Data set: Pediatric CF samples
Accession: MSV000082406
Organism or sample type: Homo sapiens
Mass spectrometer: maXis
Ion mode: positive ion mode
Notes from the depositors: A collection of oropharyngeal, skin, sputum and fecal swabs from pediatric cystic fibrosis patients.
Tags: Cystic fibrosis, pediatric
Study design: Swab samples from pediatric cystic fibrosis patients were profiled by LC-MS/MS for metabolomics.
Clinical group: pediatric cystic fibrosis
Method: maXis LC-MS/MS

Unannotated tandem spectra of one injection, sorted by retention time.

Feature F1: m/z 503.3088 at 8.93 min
BEGIN PEAKS
82.0721(70)
148.1142(78)
213.1047(143)
215.1310(99)
222.8774(76)
243.0397(436)
271.1028(158)
289.1257(77)
293.1632(72)
373.1726(629)
374.1817(146)
429.2294(372)
501.3162(70)
503.3099(1000)
END PEAKS

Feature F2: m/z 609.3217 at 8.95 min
BEGIN PEAKS
133.0856(74)
149.0612(58)
211.0925(67)
239.1491(99)
267.1550(98)
309.2769(1000)
310.2834(260)
479.2560(63)
497.1934(71)
507.2563(65)
551.3087(88)
553.2642(178)
607.3823(63)
609.3228(777)
END PEAKS

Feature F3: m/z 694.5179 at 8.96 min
BEGIN PEAKS
115.0755(245)
117.0885(465)
175.1324(1000)
215.1666(214)
233.1741(828)
234.1801(211)
244.1656(238)
291.2136(554)
309.2764(608)
337.1049(434)
389.2453(293)
407.3002(228)
466.3391(188)
691.4674(405)
END PEAKS

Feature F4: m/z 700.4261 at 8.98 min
BEGIN PEAKS
184.0724(1000)
186.1272(85)
321.0639(142)
331.2061(78)
337.1048(110)
349.0530(595)
351.0698(151)
367.0654(293)
369.0813(114)
389.2534(108)
423.1223(176)
447.2896(181)
479.1897(90)
621.4141(128)
END PEAKS

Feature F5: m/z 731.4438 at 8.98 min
BEGIN PEAKS
184.0724(136)
189.1095(47)
207.1338(53)
337.1028(481)
338.0993(47)
339.2827(90)
343.2564(63)
415.2414(188)
416.2413(106)
417.2466(60)
545.3201(47)
728.5027(52)
729.4659(145)
731.4413(1000)
END PEAKS

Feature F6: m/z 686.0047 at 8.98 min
BEGIN PEAKS
117.0959(722)
157.1230(865)
177.1136(1000)
233.1788(750)
261.1154(576)
297.2765(611)
351.0716(503)
371.2472(715)
389.2779(594)
447.2920(729)
507.3648(556)
639.5054(583)
682.9457(594)
683.4669(517)
END PEAKS

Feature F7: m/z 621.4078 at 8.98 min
BEGIN PEAKS
195.0977(151)
211.0225(184)
221.0097(210)
239.0181(239)
279.0647(116)
285.0235(289)
313.2371(320)
323.1487(109)
357.2592(325)
393.2003(128)
551.3197(130)
567.2719(186)
619.4495(184)
621.4094(1000)
END PEAKS

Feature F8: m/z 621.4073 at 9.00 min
BEGIN PEAKS
146.9867(198)
184.0711(247)
185.1159(217)
267.0164(260)
279.0640(204)
285.0230(211)
313.0912(193)
313.2364(344)
323.1441(237)
357.2628(283)
393.1990(305)
521.2750(411)
619.4196(241)
621.4091(1000)
END PEAKS

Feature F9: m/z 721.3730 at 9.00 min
BEGIN PEAKS
184.0710(225)
239.1511(62)
291.2301(63)
319.2186(85)
325.1995(70)
337.1063(104)
416.2440(57)
540.4689(74)
593.3253(94)
609.2490(68)
665.3002(141)
666.4844(117)
718.4516(94)
721.3738(1000)
END PEAKS

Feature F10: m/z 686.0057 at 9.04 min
BEGIN PEAKS
117.0931(563)
157.1254(477)
175.1318(889)
229.1425(294)
233.1730(1000)
234.1691(288)
291.2132(512)
313.2671(301)
327.2180(518)
337.1020(333)
367.2656(503)
480.1941(401)
496.2596(305)
683.5562(346)
END PEAKS

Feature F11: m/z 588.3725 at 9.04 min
BEGIN PEAKS
133.1007(25)
157.0126(28)
165.0171(70)
190.9982(156)
209.0082(441)
210.0082(44)
227.0180(36)
237.0027(1000)
238.0088(55)
239.1508(23)
255.0125(628)
256.0155(101)
311.0741(122)
367.1382(36)
END PEAKS

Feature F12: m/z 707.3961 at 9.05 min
BEGIN PEAKS
149.0587(70)
184.0736(379)
195.1190(103)
337.0998(120)
352.0622(65)
357.2600(59)
365.1334(654)
366.1355(59)
377.3263(84)
649.3146(93)
704.4491(80)
705.3830(621)
705.4517(170)
707.3991(1000)
END PEAKS

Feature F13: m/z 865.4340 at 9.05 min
BEGIN PEAKS
229.1458(98)
291.1873(73)
337.1039(117)
367.2122(69)
399.2334(74)
521.3494(82)
549.2975(69)
550.3145(70)
551.3179(1000)
552.3215(465)
553.3158(109)
861.5782(101)
863.5396(122)
863.5896(92)
END PEAKS

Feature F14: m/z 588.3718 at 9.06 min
BEGIN PEAKS
109.1028(25)
165.0181(70)
190.9973(153)
192.0013(26)
209.0075(499)
210.0109(42)
227.0162(40)
237.0028(1000)
238.0045(116)
255.0132(487)
256.0146(70)
305.2461(24)
311.0758(101)
312.0845(29)
END PEAKS

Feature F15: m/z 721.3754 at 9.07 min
BEGIN PEAKS
164.0053(72)
183.1307(67)
184.0738(294)
203.0711(76)
337.0995(153)
439.3288(63)
533.3074(68)
621.3303(115)
665.3066(114)
666.3109(71)
701.4339(63)
719.4568(99)
719.5032(127)
721.3765(1000)
END PEAKS

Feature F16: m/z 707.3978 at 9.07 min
BEGIN PEAKS
184.0727(302)
185.0790(54)
195.1361(71)
199.1282(66)
337.1130(66)
365.1351(725)
366.1371(141)
377.3315(78)
651.3340(65)
687.4792(61)
704.4327(60)
705.3802(667)
705.5126(94)
707.3968(1000)
END PEAKS

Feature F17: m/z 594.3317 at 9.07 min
BEGIN PEAKS
113.0591(197)
199.1291(134)
239.1484(107)
391.2078(434)
407.1409(111)
419.2017(126)
481.1982(171)
491.2652(109)
537.2601(502)
538.2658(124)
591.3246(114)
591.3762(134)
592.3979(121)
594.3276(1000)
END PEAKS

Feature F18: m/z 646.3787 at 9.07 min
BEGIN PEAKS
239.0176(176)
249.0002(355)
267.0130(1000)
268.0141(127)
285.0224(470)
313.0173(645)
323.0742(217)
337.1049(285)
365.1330(674)
366.1356(161)
369.0829(113)
643.3915(752)
643.4763(115)
644.4051(511)
END PEAKS

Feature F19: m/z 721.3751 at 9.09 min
BEGIN PEAKS
184.0712(485)
193.1247(77)
297.0266(77)
315.0472(75)
337.0991(258)
338.1087(83)
350.9733(85)
411.3558(105)
439.3215(70)
463.1024(69)
665.3023(117)
719.4454(108)
719.4810(119)
721.3745(1000)
END PEAKS

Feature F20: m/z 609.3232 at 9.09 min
BEGIN PEAKS
208.1433(99)
309.2763(172)
325.1961(199)
327.2245(180)
396.3675(111)
413.3878(108)
414.3844(101)
423.1258(106)
479.2640(139)
497.1954(129)
507.2611(106)
553.2575(385)
606.4108(106)
609.3201(1000)
END PEAKS

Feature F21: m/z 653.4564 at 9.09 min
BEGIN PEAKS
133.0862(32)
157.1177(23)
203.1246(29)
221.1402(35)
319.2141(30)
337.1030(1000)
338.1043(263)
650.4758(23)
651.3373(282)
651.4030(42)
651.4683(67)
END PEAKS

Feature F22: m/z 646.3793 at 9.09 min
BEGIN PEAKS
195.0226(126)
239.0243(153)
249.0048(248)
264.9996(153)
267.0124(701)
268.0140(116)
313.0181(265)
329.0128(113)
337.1027(200)
365.1353(206)
366.1399(181)
643.3906(1000)
643.4688(228)
644.4007(268)
END PEAKS

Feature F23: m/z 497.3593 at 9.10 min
BEGIN PEAKS
88.0464(262)
117.0766(252)
124.0823(287)
137.1313(249)
143.1054(262)
195.1034(282)
235.1079(264)
381.2798(1000)
382.2802(290)
423.2809(323)
439.2210(292)
494.3557(312)
495.3503(330)
497.3650(589)
END PEAKS

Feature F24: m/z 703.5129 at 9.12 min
BEGIN PEAKS
117.0895(101)
184.0723(1000)
233.1747(110)
351.0716(438)
365.1346(593)
367.0702(298)
369.0794(137)
423.1237(106)
425.1420(154)
481.2045(119)
687.4737(189)
699.9798(161)
700.4703(263)
701.4317(340)
END PEAKS

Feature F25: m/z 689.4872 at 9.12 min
BEGIN PEAKS
99.0827(146)
115.0727(226)
117.0921(184)
173.1098(141)
184.0741(220)
233.1696(292)
291.2163(150)
337.1046(197)
415.2390(138)
447.2980(139)
571.3960(318)
686.4454(156)
687.4199(1000)
687.5060(313)
END PEAKS

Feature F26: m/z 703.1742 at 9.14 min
BEGIN PEAKS
175.1315(230)
184.0722(1000)
349.0512(84)
351.0657(193)
365.1335(322)
367.0632(243)
369.0824(110)
425.1399(216)
687.4897(112)
699.4412(129)
699.9664(86)
700.4456(84)
701.4415(292)
701.5119(130)
END PEAKS

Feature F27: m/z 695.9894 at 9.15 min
BEGIN PEAKS
115.0758(1000)
117.0920(365)
157.1275(307)
173.1158(302)
175.1325(571)
185.1176(315)
191.1261(286)
231.1596(426)
233.1730(500)
291.2147(323)
387.2327(393)
445.2727(409)
693.3805(453)
694.4058(295)
END PEAKS

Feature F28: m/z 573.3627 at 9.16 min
BEGIN PEAKS
158.9650(45)
165.0186(77)
173.1326(49)
183.0295(175)
185.0332(46)
211.0223(152)
229.0357(54)
239.0182(153)
257.0276(1000)
258.0312(162)
275.0410(116)
337.1006(95)
366.1379(48)
571.3358(73)
END PEAKS

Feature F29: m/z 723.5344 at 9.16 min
BEGIN PEAKS
117.0933(140)
133.0881(133)
157.1240(103)
175.1328(181)
184.0715(332)
199.1339(148)
233.1727(453)
337.1170(115)
411.3550(101)
487.3253(122)
721.3776(1000)
721.4818(151)
721.5964(184)
723.5375(145)
END PEAKS

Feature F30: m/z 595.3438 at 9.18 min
BEGIN PEAKS
211.0219(10)
241.0235(13)
257.0260(29)
258.0332(12)
259.0316(14)
465.2078(46)
466.2048(13)
483.2222(23)
493.2729(10)
521.2681(13)
539.2819(119)
540.2823(39)
593.3256(14)
595.3425(1000)
END PEAKS

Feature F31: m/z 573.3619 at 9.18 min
BEGIN PEAKS
139.0385(64)
165.0160(141)
167.0340(134)
171.0284(106)
183.0268(160)
193.0112(63)
211.0217(270)
239.0212(228)
240.0193(66)
243.0082(97)
257.0280(1000)
258.0317(96)
275.0370(97)
365.1320(59)
END PEAKS

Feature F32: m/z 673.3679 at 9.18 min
BEGIN PEAKS
175.1329(34)
275.0198(29)
333.1323(28)
339.0252(30)
365.1429(25)
395.0977(22)
407.2003(500)
408.2080(121)
487.1625(36)
543.2335(34)
599.2930(25)
617.3003(202)
618.3234(25)
673.3652(1000)
END PEAKS

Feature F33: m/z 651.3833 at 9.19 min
BEGIN PEAKS
207.0037(189)
232.9825(62)
251.0038(81)
263.0667(78)
278.9896(893)
279.9918(156)
296.9986(156)
335.0523(290)
337.1025(1000)
338.1125(136)
339.1030(91)
353.0671(106)
595.3384(86)
649.4396(67)
END PEAKS

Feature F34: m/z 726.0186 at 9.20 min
BEGIN PEAKS
117.0919(1000)
175.1317(696)
184.0773(183)
233.1741(938)
234.1779(226)
291.2160(423)
361.2711(215)
389.2565(281)
447.2919(318)
505.3339(273)
563.3736(190)
679.4570(239)
723.4805(252)
723.5454(184)
END PEAKS

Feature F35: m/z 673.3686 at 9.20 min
BEGIN PEAKS
184.0725(43)
251.1250(30)
279.1240(83)
293.0347(34)
407.2031(423)
408.2033(114)
499.2463(34)
500.2462(27)
543.2286(97)
561.2480(27)
600.2870(47)
617.3123(75)
671.5082(27)
673.3672(1000)
END PEAKS

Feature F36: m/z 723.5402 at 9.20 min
BEGIN PEAKS
115.0763(203)
117.0907(553)
175.1345(1000)
184.0749(601)
186.1225(573)
233.1739(927)
234.1758(206)
244.1625(290)
291.2210(369)
407.2962(335)
447.2824(262)
542.4401(266)
721.3734(599)
721.5982(234)
END PEAKS

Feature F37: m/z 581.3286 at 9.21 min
BEGIN PEAKS
136.1188(67)
164.9190(73)
177.1150(65)
205.2214(70)
296.2842(63)
305.1408(146)
315.2414(67)
396.1381(62)
407.1984(178)
479.2559(160)
507.2566(84)
526.2621(78)
579.4118(136)
581.3270(1000)
END PEAKS

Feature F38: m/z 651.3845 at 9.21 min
BEGIN PEAKS
204.9910(88)
207.0052(164)
232.9849(135)
250.9937(126)
260.9794(96)
278.9892(873)
296.9993(131)
335.0497(224)
336.0576(88)
337.1027(1000)
338.1054(162)
353.0590(118)
409.1270(114)
465.1860(116)
END PEAKS

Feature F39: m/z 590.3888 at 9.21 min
BEGIN PEAKS
165.0174(120)
183.0291(192)
190.9965(197)
209.0080(728)
211.0206(121)
237.0027(233)
238.0044(68)
239.0151(108)
255.0134(405)
257.0285(1000)
258.0301(124)
265.0703(112)
463.1826(67)
537.2628(223)
END PEAKS

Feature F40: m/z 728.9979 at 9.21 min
BEGIN PEAKS
117.0934(339)
157.1215(327)
175.1323(539)
291.2158(201)
331.2086(168)
339.2811(150)
447.2903(345)
505.3347(391)
553.4348(170)
563.3761(232)
679.4647(223)
726.4841(442)
727.4890(313)
728.9955(1000)
END PEAKS

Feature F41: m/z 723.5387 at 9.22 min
BEGIN PEAKS
117.0909(689)
157.1210(316)
175.1322(852)
184.0758(357)
186.1235(326)
233.1739(1000)
244.1647(236)
291.2128(286)
349.2571(203)
389.2541(244)
447.2895(216)
542.4388(517)
543.4466(230)
721.3735(354)
END PEAKS

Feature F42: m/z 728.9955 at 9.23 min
BEGIN PEAKS
117.0885(162)
157.1202(272)
175.1322(334)
215.1424(229)
233.1737(239)
291.2117(213)
389.2479(424)
447.2923(268)
505.3374(241)
563.3743(187)
621.4269(258)
679.4503(185)
726.4786(317)
728.9941(1000)
END PEAKS

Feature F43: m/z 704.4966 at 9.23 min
BEGIN PEAKS
117.0925(139)
118.0932(172)
175.1324(201)
184.0731(1000)
365.1356(779)
366.1514(148)
369.0803(376)
377.3299(200)
522.4553(135)
540.4585(581)
541.4781(218)
542.4411(823)
543.4443(249)
701.4391(224)
END PEAKS

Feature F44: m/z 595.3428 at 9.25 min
BEGIN PEAKS
95.0861(105)
189.1640(89)
199.1342(87)
273.2051(81)
275.1697(75)
319.0871(76)
339.3080(77)
465.2821(79)
481.2079(97)
537.2667(135)
538.2728(97)
539.2885(200)
593.3217(432)
595.3422(1000)
END PEAKS

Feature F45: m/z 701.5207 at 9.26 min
BEGIN PEAKS
117.0935(260)
157.1247(219)
175.1330(353)
184.0731(1000)
185.0763(187)
229.0327(325)
233.1747(364)
339.2870(281)
369.0790(165)
540.4595(696)
542.4412(217)
543.4639(167)
621.4259(157)
699.4897(437)
END PEAKS

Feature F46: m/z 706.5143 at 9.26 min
BEGIN PEAKS
117.0922(178)
141.1619(99)
175.1334(106)
184.0724(1000)
185.0735(173)
227.1227(106)
365.1330(727)
425.1484(93)
447.1396(90)
542.4432(280)
543.4451(169)
703.3815(571)
704.3782(274)
704.5047(105)
END PEAKS

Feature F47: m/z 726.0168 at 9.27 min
BEGIN PEAKS
117.0905(997)
157.1211(420)
175.1319(1000)
186.1238(434)
215.1424(272)
233.1736(892)
291.2145(446)
389.2511(365)
407.2979(267)
447.2913(468)
505.3354(422)
563.3699(404)
621.4111(230)
723.4773(253)
END PEAKS

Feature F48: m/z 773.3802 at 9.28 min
BEGIN PEAKS
79.0572(96)
184.0718(568)
186.0806(124)
337.1027(198)
487.1653(116)
488.1748(95)
499.2422(84)
546.2495(88)
699.2846(100)
718.3411(86)
770.5205(157)
770.5955(111)
771.5189(93)
773.3822(1000)
END PEAKS

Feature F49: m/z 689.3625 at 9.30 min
BEGIN PEAKS
149.0586(130)
184.0725(848)
197.0085(369)
215.0129(186)
289.0858(103)
423.1932(120)
479.2617(634)
480.2752(88)
497.2698(327)
498.2769(174)
633.2975(162)
687.4247(238)
687.5031(134)
689.3593(1000)
END PEAKS

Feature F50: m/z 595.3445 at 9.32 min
BEGIN PEAKS
139.1095(30)
165.0164(28)
199.1308(26)
217.1301(16)
257.0312(23)
258.0361(24)
259.0302(19)
310.2841(20)
361.1209(20)
465.2030(23)
483.2202(38)
539.2785(134)
540.2800(47)
595.3435(1000)
END PEAKS

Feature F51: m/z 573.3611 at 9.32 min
BEGIN PEAKS
167.0386(83)
183.0271(102)
211.0196(195)
229.0308(47)
239.0150(167)
240.0259(41)
257.0298(1000)
258.0293(176)
277.1739(41)
313.0815(64)
337.1056(132)
365.1342(61)
435.3016(43)
571.4076(48)
END PEAKS

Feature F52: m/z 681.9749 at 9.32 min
BEGIN PEAKS
117.0906(274)
215.0185(348)
233.1716(195)
261.1682(230)
271.0800(234)
299.1493(226)
327.1387(136)
337.1032(327)
345.1526(155)
365.1341(459)
366.1326(149)
401.2149(275)
679.4042(1000)
680.4073(443)
END PEAKS

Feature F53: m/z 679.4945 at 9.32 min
BEGIN PEAKS
117.0923(174)
121.1031(139)
157.1201(144)
184.0693(278)
203.1286(188)
215.1643(164)
287.1793(144)
319.2111(118)
319.2323(118)
337.1014(946)
365.1313(1000)
366.1387(298)
663.5927(116)
677.3848(364)
END PEAKS

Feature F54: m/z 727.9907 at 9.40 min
BEGIN PEAKS
117.0924(222)
186.1242(278)
244.1644(406)
272.1810(272)
289.2004(253)
339.2820(246)
361.2707(348)
387.2380(259)
445.2729(499)
561.3653(245)
585.4118(401)
621.4363(275)
725.5031(541)
727.9880(1000)
END PEAKS

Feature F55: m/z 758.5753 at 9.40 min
BEGIN PEAKS
143.1058(284)
159.1181(143)
184.0710(1000)
243.2094(146)
261.2357(154)
447.2905(137)
545.5020(132)
560.4963(172)
561.5075(179)
563.3769(183)
621.4251(140)
755.4351(244)
755.5027(153)
756.5325(163)
END PEAKS

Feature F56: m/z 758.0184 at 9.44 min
BEGIN PEAKS
117.0894(207)
184.0744(581)
186.1217(150)
215.1429(144)
233.1721(199)
244.1727(135)
447.2932(171)
505.3485(117)
563.3751(183)
722.5554(191)
755.4268(249)
755.5446(307)
756.4332(119)
758.0194(1000)
END PEAKS

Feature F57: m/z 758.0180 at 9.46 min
BEGIN PEAKS
117.0923(183)
175.1323(260)
184.0739(244)
186.1222(128)
215.1440(154)
233.1735(129)
389.2539(293)
447.2953(257)
505.3356(118)
563.3740(155)
621.4196(131)
755.0390(160)
755.5328(248)
758.0184(1000)
END PEAKS

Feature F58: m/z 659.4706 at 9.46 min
BEGIN PEAKS
81.0691(62)
149.1324(65)
175.0964(80)
189.1119(65)
199.1048(58)
227.1259(89)
249.0724(70)
312.2996(80)
313.2959(89)
349.1794(61)
401.2066(83)
656.4766(88)
657.4893(154)
659.4730(1000)
END PEAKS

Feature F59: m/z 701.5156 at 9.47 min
BEGIN PEAKS
115.0725(210)
117.0932(207)
184.0744(1000)
227.1286(275)
312.2925(284)
321.0626(294)
339.2863(492)
367.0712(374)
377.1333(335)
423.1243(771)
424.1341(294)
479.1902(275)
553.2713(324)
699.4869(258)
END PEAKS

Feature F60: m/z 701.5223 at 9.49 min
BEGIN PEAKS
133.0843(311)
184.0715(913)
233.1790(408)
321.0630(466)
339.2827(292)
349.0561(455)
367.0658(1000)
377.1260(748)
405.1133(392)
423.1277(780)
424.1272(262)
479.1955(460)
480.1954(268)
585.3996(273)
END PEAKS

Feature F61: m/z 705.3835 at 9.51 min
BEGIN PEAKS
99.0795(115)
117.0896(132)
184.0724(676)
338.0960(91)
339.2793(87)
361.1596(136)
365.1355(169)
447.2938(136)
476.2357(104)
680.4672(86)
702.4495(136)
702.9718(85)
703.5439(190)
705.3811(1000)
END PEAKS

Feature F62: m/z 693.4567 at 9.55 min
BEGIN PEAKS
111.0818(33)
135.1202(35)
184.0721(146)
211.0916(80)
212.0984(34)
227.1290(81)
337.1088(37)
437.2199(54)
505.3528(114)
511.4720(36)
690.4375(37)
690.5049(44)
691.4753(84)
693.4539(1000)
END PEAKS

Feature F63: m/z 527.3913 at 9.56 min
BEGIN PEAKS
105.0830(67)
129.0570(66)
148.1255(52)
149.0994(73)
177.0889(47)
191.1810(49)
192.1057(97)
311.2967(46)
312.2722(41)
381.3036(57)
383.3022(43)
524.3818(46)
525.4094(105)
527.3940(1000)
END PEAKS

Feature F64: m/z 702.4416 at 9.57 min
BEGIN PEAKS
184.0705(82)
223.0238(184)
249.0057(178)
251.0156(52)
267.0115(158)
276.9976(53)
295.0079(1000)
296.0098(186)
313.0183(812)
314.0191(109)
369.0802(292)
370.0864(84)
425.1455(99)
702.4462(89)
END PEAKS

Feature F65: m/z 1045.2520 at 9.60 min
BEGIN PEAKS
117.0909(185)
158.1263(169)
175.1325(147)
233.1777(162)
273.1893(203)
291.2155(279)
465.3587(183)
561.4044(132)
737.4998(159)
1041.7024(141)
1042.7765(352)
1043.2716(1000)
1043.6833(264)
1045.2477(634)
END PEAKS

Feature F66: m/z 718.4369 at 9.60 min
BEGIN PEAKS
121.1019(400)
184.0723(393)
237.0016(702)
293.0689(345)
311.0012(567)
311.0769(1000)
323.1512(345)
329.0137(658)
337.1016(682)
367.1331(481)
397.2209(481)
423.2016(834)
531.3785(512)
716.4331(352)
END PEAKS

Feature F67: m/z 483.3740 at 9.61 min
BEGIN PEAKS
97.0610(67)
109.0990(106)
115.0741(43)
123.1198(57)
136.1174(52)
189.1597(44)
223.0682(55)
281.2224(37)
310.1693(37)
413.3722(40)
427.3479(43)
466.3875(55)
481.3629(99)
483.3747(1000)
END PEAKS

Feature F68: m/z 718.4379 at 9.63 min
BEGIN PEAKS
184.0700(1000)
218.9912(297)
227.1197(259)
239.0151(326)
265.0006(539)
311.0759(525)
323.1507(334)
327.0345(313)
333.0392(519)
367.1337(613)
395.1349(327)
423.1987(553)
525.2626(450)
715.4387(259)
END PEAKS

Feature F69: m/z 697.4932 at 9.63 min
BEGIN PEAKS
349.2594(50)
465.2064(50)
509.3896(53)
521.2625(57)
565.2587(74)
593.3273(171)
594.3206(56)
595.3300(49)
621.3216(156)
622.3278(79)
639.3315(51)
694.4661(87)
694.5214(51)
695.3983(1000)
END PEAKS

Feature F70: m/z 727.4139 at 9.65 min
BEGIN PEAKS
108.0881(43)
295.0047(69)
433.2477(51)
435.2662(35)
523.2070(36)
533.2958(65)
541.2274(52)
671.3742(107)
723.3929(37)
724.3917(128)
724.4878(34)
725.4094(71)
725.5807(63)
727.4147(1000)
END PEAKS

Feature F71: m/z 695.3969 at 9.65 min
BEGIN PEAKS
121.0645(50)
361.2426(56)
441.2519(55)
467.3156(59)
483.3546(63)
567.2673(52)
593.3318(65)
621.3288(135)
622.3284(98)
663.4503(56)
692.4724(89)
693.3644(56)
693.4533(239)
695.3974(1000)
END PEAKS

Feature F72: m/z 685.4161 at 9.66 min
BEGIN PEAKS
184.0763(188)
223.0260(428)
225.0377(533)
227.1250(207)
249.0017(604)
250.0070(168)
251.0166(383)
267.0112(548)
295.0067(1000)
297.0237(898)
313.0210(584)
315.0349(630)
316.0351(148)
371.0959(186)
END PEAKS

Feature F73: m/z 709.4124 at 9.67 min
BEGIN PEAKS
297.0231(16)
298.0260(13)
365.1340(13)
505.2802(17)
523.2077(16)
577.2586(26)
579.2773(49)
651.3347(89)
652.3355(33)
653.3474(84)
654.3558(22)
655.3575(13)
707.3959(533)
709.4116(1000)
END PEAKS

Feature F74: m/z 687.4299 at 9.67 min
BEGIN PEAKS
184.0760(90)
223.0235(86)
225.0363(168)
251.0175(118)
267.0105(78)
269.0315(90)
295.0068(85)
297.0245(1000)
298.0266(148)
313.0186(102)
315.0349(765)
357.0840(80)
371.0978(83)
687.4319(83)
END PEAKS

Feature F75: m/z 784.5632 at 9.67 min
BEGIN PEAKS
99.0816(183)
117.0906(228)
157.1033(193)
157.1229(209)
175.1335(631)
184.0723(1000)
186.1238(259)
215.1443(225)
233.1754(500)
291.2163(171)
331.2177(194)
781.4596(183)
782.5266(188)
782.5947(206)
END PEAKS

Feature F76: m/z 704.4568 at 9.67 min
BEGIN PEAKS
223.0231(102)
225.0377(157)
251.0187(103)
267.0130(136)
295.0087(384)
297.0232(996)
298.0256(131)
313.0185(400)
315.0333(1000)
333.0359(121)
371.0971(274)
427.1584(105)
651.3338(189)
701.4586(119)
END PEAKS

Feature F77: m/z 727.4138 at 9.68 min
BEGIN PEAKS
295.0095(215)
347.2211(103)
413.2638(93)
667.3218(145)
668.3351(170)
671.3627(169)
672.3427(99)
723.3796(132)
723.4778(96)
724.3972(876)
724.4730(159)
724.9535(106)
725.3982(352)
727.4136(1000)
END PEAKS

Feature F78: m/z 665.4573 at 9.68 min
BEGIN PEAKS
185.1552(81)
211.0914(126)
325.2008(91)
409.2182(148)
455.3754(82)
477.3465(108)
505.3488(89)
599.4229(85)
600.4349(95)
662.4556(85)
662.5444(91)
663.4098(462)
663.4785(287)
665.4572(1000)
END PEAKS

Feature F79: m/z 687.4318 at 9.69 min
BEGIN PEAKS
207.0267(84)
223.0272(70)
225.0404(218)
251.0191(84)
269.0288(112)
295.0081(139)
297.0232(1000)
298.0250(132)
299.0294(57)
301.0234(85)
313.0178(62)
315.0344(783)
316.0335(131)
371.0953(142)
END PEAKS

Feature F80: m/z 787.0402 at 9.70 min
BEGIN PEAKS
117.0925(276)
157.1215(224)
175.1299(220)
184.0733(485)
186.1236(186)
233.1763(286)
291.2175(173)
302.2099(157)
447.2877(303)
505.3337(250)
563.3726(182)
783.5802(147)
784.5700(243)
787.0418(1000)
END PEAKS

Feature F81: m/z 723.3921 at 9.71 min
BEGIN PEAKS
184.0717(18)
323.1515(15)
333.0385(23)
337.1035(34)
424.2014(12)
521.2677(18)
555.2010(15)
593.2606(16)
599.4281(12)
611.2676(93)
667.3289(187)
668.3296(72)
721.4136(38)
723.3925(1000)
END PEAKS

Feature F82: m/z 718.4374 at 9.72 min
BEGIN PEAKS
239.0934(263)
267.0849(201)
295.1534(264)
311.0052(185)
311.0750(261)
323.1476(504)
324.1521(119)
349.1252(155)
367.1372(252)
397.2209(133)
423.2003(1000)
424.2019(232)
497.2702(305)
525.2684(114)
END PEAKS

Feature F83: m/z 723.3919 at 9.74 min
BEGIN PEAKS
149.0590(61)
151.1065(37)
184.0737(46)
333.0367(76)
337.1027(117)
369.0771(31)
413.2669(67)
611.2631(44)
667.3265(97)
668.3348(51)
721.4158(165)
721.4981(83)
721.5535(39)
723.3920(1000)
END PEAKS

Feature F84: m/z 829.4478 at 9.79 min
BEGIN PEAKS
184.0728(123)
233.1505(69)
288.1509(66)
309.2758(65)
315.0959(73)
365.1376(70)
466.2919(81)
543.2333(77)
755.3646(114)
827.5127(85)
827.5815(146)
827.6260(149)
827.7192(75)
829.4476(1000)
END PEAKS

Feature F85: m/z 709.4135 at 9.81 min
BEGIN PEAKS
311.2925(22)
365.1370(84)
366.1374(22)
523.2100(26)
579.2800(49)
607.3442(30)
653.3492(118)
654.3600(33)
706.1490(24)
706.4855(20)
707.4056(50)
707.4670(56)
707.5624(18)
709.4127(1000)
END PEAKS

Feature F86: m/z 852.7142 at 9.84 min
BEGIN PEAKS
151.1093(46)
165.1178(46)
184.0779(45)
233.1729(57)
265.1331(55)
279.3286(46)
283.2617(1000)
284.2653(181)
327.2859(79)
547.3958(51)
808.0100(88)
849.6188(56)
850.5612(77)
852.7116(378)
END PEAKS

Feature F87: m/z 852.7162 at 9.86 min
BEGIN PEAKS
155.1235(40)
177.1100(63)
183.2123(73)
277.1713(43)
278.2134(44)
283.2624(1000)
284.2632(99)
301.0914(48)
443.2572(42)
565.4175(54)
567.3617(43)
685.4503(42)
849.4728(62)
852.7105(161)
END PEAKS

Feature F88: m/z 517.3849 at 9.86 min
BEGIN PEAKS
87.0460(95)
145.1001(61)
152.0693(107)
194.0110(68)
233.1148(226)
235.1306(86)
236.1324(94)
259.1244(53)
261.1446(1000)
262.1511(277)
263.1310(79)
377.2280(61)
515.3624(192)
517.3854(337)
END PEAKS

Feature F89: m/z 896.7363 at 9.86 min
BEGIN PEAKS
125.0955(66)
221.1382(106)
246.0820(73)
283.2623(1000)
284.2652(127)
309.2023(95)
483.3736(96)
484.3750(76)
497.3217(83)
840.6386(73)
894.5616(75)
894.6169(91)
894.6754(90)
896.7398(321)
END PEAKS

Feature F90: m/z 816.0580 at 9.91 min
BEGIN PEAKS
117.0918(321)
184.0720(252)
233.1746(237)
389.2427(223)
447.2851(292)
505.3413(236)
563.3847(237)
621.4182(244)
679.4623(209)
737.5173(185)
795.5552(186)
813.5751(413)
813.6418(1000)
816.0618(776)
END PEAKS

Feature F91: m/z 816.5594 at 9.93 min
BEGIN PEAKS
117.0917(499)
175.1335(677)
233.1750(441)
273.1847(441)
389.2516(529)
409.0717(552)
539.2073(556)
563.3763(357)
595.2706(390)
621.4229(429)
795.5454(374)
813.6393(556)
814.6486(861)
816.5585(1000)
END PEAKS
